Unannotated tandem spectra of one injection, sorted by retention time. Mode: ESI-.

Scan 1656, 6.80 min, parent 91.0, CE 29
58.9 1
72.0 1
90.7 100

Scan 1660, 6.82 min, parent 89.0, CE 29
87.9 12
88.8 100

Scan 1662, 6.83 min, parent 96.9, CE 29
52.7 3
72.9 1
96.8 100

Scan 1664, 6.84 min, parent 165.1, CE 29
73.7 13
74.8 28
86.8 22
92.0 11
92.9 35
100.8 32
101.7 97
102.9 14
118.9 13
121.0 67
121.9 15
131.8 11
132.9 54
134.0 28
134.9 19
136.1 47
137.0 100
138.0 12
146.9 42
148.0 13
149.0 100
164.9 37

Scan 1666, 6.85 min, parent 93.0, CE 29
59.9 1
92.8 100

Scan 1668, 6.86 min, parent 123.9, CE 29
59.9 6
61.7 100
79.6 62
85.9 2
90.9 3
92.1 11
92.9 7
94.8 2
103.8 14
104.9 24
124.0 64

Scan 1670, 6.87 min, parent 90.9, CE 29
60.0 1
90.8 100

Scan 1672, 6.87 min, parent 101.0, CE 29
72.8 2
76.9 1
81.8 1
82.9 1
100.8 100

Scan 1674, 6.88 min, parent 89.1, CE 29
87.9 7
88.9 100

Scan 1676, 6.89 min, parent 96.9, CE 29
52.7 3
96.8 100

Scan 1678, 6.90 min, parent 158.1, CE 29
96.7 1
110.9 1
111.9 5
112.9 2
115.0 1
127.0 1
128.9 1
139.0 1
140.0 1
158.1 100

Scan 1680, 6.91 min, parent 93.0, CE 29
72.9 1
92.8 100

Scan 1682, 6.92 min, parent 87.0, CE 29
86.7 100

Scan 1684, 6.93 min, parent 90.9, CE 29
70.9 1
90.8 100

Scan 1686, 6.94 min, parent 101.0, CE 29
81.9 1
100.8 100

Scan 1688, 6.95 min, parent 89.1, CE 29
87.8 5
88.9 100

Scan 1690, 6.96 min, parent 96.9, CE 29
52.7 4
96.7 100

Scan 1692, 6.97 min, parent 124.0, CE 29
58.9 3
61.7 99
62.5 2
78.6 8
79.6 100
81.0 3
91.1 6
92.5 9
94.9 4
95.7 3
104.3 9
105.0 18
105.7 4
123.9 81

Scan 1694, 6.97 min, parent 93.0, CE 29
91.9 6
92.8 100

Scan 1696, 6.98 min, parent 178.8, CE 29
86.7 2
89.0 6
118.9 10
130.9 4
133.4 8
134.2 8
134.8 100
142.9 15
158.8 3
160.8 32
179.1 3

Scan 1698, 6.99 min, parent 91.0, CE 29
89.9 6
90.7 100

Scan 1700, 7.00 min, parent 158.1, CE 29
111.9 6
112.9 1
113.9 1
115.0 1
139.0 3
141.0 1
158.0 100

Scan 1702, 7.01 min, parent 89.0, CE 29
70.9 1
88.8 100

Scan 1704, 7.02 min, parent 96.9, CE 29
52.7 4
96.8 100

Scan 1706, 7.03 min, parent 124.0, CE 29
59.8 5
61.7 100
79.6 92
91.8 8
92.7 5
94.8 3
103.8 5
104.9 12
105.7 2
120.6 4
123.9 65

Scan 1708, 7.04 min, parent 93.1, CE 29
60.9 1
90.9 1
92.8 100

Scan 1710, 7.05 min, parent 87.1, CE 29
86.0 8
86.7 100

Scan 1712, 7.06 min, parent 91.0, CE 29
59.9 1
71.1 1
90.6 100

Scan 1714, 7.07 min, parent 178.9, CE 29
86.8 3
88.8 11
112.8 3
118.9 11
124.9 3
130.9 4
133.1 3
134.7 100
142.9 14
150.1 2
161.1 39
178.9 4

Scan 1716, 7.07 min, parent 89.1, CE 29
87.7 8
88.8 100

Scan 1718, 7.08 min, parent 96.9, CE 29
52.7 3
96.8 100

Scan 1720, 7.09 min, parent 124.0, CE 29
59.8 9
61.0 9
61.7 93
79.6 100
91.7 3
92.8 6
104.0 19
104.9 13
105.8 9
123.9 62

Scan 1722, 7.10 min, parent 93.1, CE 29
60.9 1
92.7 100

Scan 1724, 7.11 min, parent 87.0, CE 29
85.8 5
86.7 100

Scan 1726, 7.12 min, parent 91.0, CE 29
70.9 1
90.8 100

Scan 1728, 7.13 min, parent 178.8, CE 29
86.4 4
88.8 7
106.9 3
112.9 2
116.7 3
118.8 9
128.4 2
130.8 5
133.1 3
134.7 100
142.8 14
148.9 4
149.8 2
161.0 41
179.0 4

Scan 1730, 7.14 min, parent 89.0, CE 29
75.9 1
88.7 100

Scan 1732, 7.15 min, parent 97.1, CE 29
52.7 4
96.7 100

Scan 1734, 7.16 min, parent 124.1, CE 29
61.7 100
79.0 19
79.8 53
91.5 3
93.0 3
96.9 10
103.8 7
104.9 13
105.9 5
123.8 59

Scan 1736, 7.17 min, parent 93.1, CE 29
59.9 1
61.0 1
73.9 1
92.7 100

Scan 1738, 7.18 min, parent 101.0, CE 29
72.7 1
81.9 1
99.0 1
100.8 100

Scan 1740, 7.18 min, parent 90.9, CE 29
73.1 1
88.9 1
90.8 100

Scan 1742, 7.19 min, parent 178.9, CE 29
88.8 6
106.7 2
117.0 4
118.9 12
130.9 5
133.0 3
134.7 100
143.0 15
148.8 5
150.1 2
158.9 6
160.9 41

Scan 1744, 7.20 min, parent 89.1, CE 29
88.6 100

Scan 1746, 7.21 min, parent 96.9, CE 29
52.7 4
96.7 100

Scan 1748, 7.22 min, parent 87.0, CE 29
86.0 14
86.7 100

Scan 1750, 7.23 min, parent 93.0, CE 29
92.8 100

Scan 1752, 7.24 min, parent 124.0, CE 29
61.7 100
78.8 15
79.7 62
92.9 3
103.8 7
105.0 20
105.8 4
109.9 3
123.8 60

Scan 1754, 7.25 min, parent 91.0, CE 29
90.0 10
90.9 100

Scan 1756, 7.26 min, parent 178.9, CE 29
86.8 2
88.8 6
106.7 2
118.9 9
130.8 3
134.8 100
142.7 8
148.9 4
149.9 2
150.8 3
159.0 4
160.9 27
167.0 3

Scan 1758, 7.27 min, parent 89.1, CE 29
87.8 7
88.7 100

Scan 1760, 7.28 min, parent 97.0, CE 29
52.7 5
96.9 100

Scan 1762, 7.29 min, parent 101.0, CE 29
72.8 1
74.9 1
81.8 2
82.9 1
100.7 100

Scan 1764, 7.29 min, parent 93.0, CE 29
92.3 18
93.0 100

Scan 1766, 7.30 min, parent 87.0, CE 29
85.8 4
86.8 100

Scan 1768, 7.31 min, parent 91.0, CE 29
90.0 12
90.7 100

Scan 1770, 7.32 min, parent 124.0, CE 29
59.7 5
61.7 100
62.8 3
79.5 91
91.7 4
92.8 4
96.8 3
103.8 9
104.9 25
120.9 2
123.9 63

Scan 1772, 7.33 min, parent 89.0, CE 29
87.0 1
88.8 100

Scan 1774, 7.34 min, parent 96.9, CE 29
52.8 3
96.7 100

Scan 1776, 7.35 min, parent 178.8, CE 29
86.7 3
88.8 9
106.7 2
118.8 10
130.9 5
132.9 2
134.7 100
142.9 12
148.9 5
150.0 4
158.9 7
160.0 3
160.9 32
162.8 2
179.1 6

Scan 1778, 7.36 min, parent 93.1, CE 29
60.0 1
72.9 1
92.7 100

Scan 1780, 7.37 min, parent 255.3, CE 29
171.1 4
180.0 3
190.9 3
192.1 6
193.2 2
208.0 7
209.1 3
209.9 5
211.1 7
213.0 3
225.2 2
230.9 2
231.7 3
233.0 7
234.1 23
235.1 7
236.9 17
238.2 7
241.0 8
242.9 5
250.5 2
255.1 100

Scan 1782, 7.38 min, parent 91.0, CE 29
88.9 1
90.7 100

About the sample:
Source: Nicotiana tabacum
Preparation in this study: Lyophilized leaf (6 mg) extracted in methanol with recovery standards on a MicroLab STAR system; split for LC and GC. LC-MS on Thermo LTQ in positive and negative ion modes.
Run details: material: leaf; strain: White Burley; method: LC-MS negative ion mode, Thermo LTQ
Project: M-CMV infected Nicotiana tabacum
Repository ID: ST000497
